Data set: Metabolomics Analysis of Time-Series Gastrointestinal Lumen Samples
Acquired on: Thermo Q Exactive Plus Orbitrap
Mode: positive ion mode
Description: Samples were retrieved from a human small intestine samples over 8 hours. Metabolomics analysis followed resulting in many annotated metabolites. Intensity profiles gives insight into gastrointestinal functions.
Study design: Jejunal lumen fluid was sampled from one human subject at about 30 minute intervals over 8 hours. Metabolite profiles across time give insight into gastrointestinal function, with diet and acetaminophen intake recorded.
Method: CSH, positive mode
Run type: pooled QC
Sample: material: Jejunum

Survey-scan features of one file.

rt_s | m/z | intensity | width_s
44 | 399.3346 | 2.3e5 | 2
44 | 226.9521 | 1.7e5 | 5
44 | 269.1661 | 5.7e5 | 1
44 | 509.3968 | 2.3e5 | 3
45 | 376.1770 | 2.6e5 | 2
45 | 360.1819 | 8.9e5 | 2
45 | 149.0603 | 5.1e5 | 2
45 | 337.1060 | 3.5e5 | 2
45 | 453.3702 | 3.0e5 | 2
45 | 219.1752 | 2.8e5 | 2
45 | 227.2014 | 2.0e5 | 2
45 | 430.3178 | 1.8e5 | 2
45 | 416.3174 | 1.0e6 | 1
45 | 288.2910 | 9.4e5 | 2
45 | 353.2701 | 8.0e5 | 1
45 | 237.1859 | 7.9e5 | 2
45 | 306.2805 | 7.4e5 | 2
45 | 330.2652 | 7.4e5 | 2
45 | 272.2595 | 6.5e5 | 2
45 | 316.2859 | 5.3e5 | 1
45 | 295.2280 | 5.1e5 | 2
45 | 335.2208 | 5.0e5 | 2
45 | 492.3107 | 4.9e5 | 1
45 | 337.2365 | 4.5e5 | 2
45 | 357.1484 | 4.0e5 | 2
45 | 297.2437 | 3.7e5 | 2
45 | 282.2440 | 3.6e5 | 2
45 | 414.3239 | 2.9e5 | 3
45 | 438.3231 | 2.7e5 | 1
45 | 375.2079 | 2.3e5 | 1
45 | 254.2489 | 2.1e5 | 1
45 | 279.2331 | 2.1e5 | 1
45 | 277.2173 | 2.0e5 | 1
45 | 352.2858 | 2.0e5 | 1
45 | 293.2115 | 2.0e5 | 2
45 | 568.3270 | 1.9e5 | 2
45 | 381.2642 | 1.7e5 | 2
45 | 254.2126 | 1.5e5 | 3
45 | 352.2709 | 1.4e5 | 1
46 | 191.1802 | 9.4e5 | 1
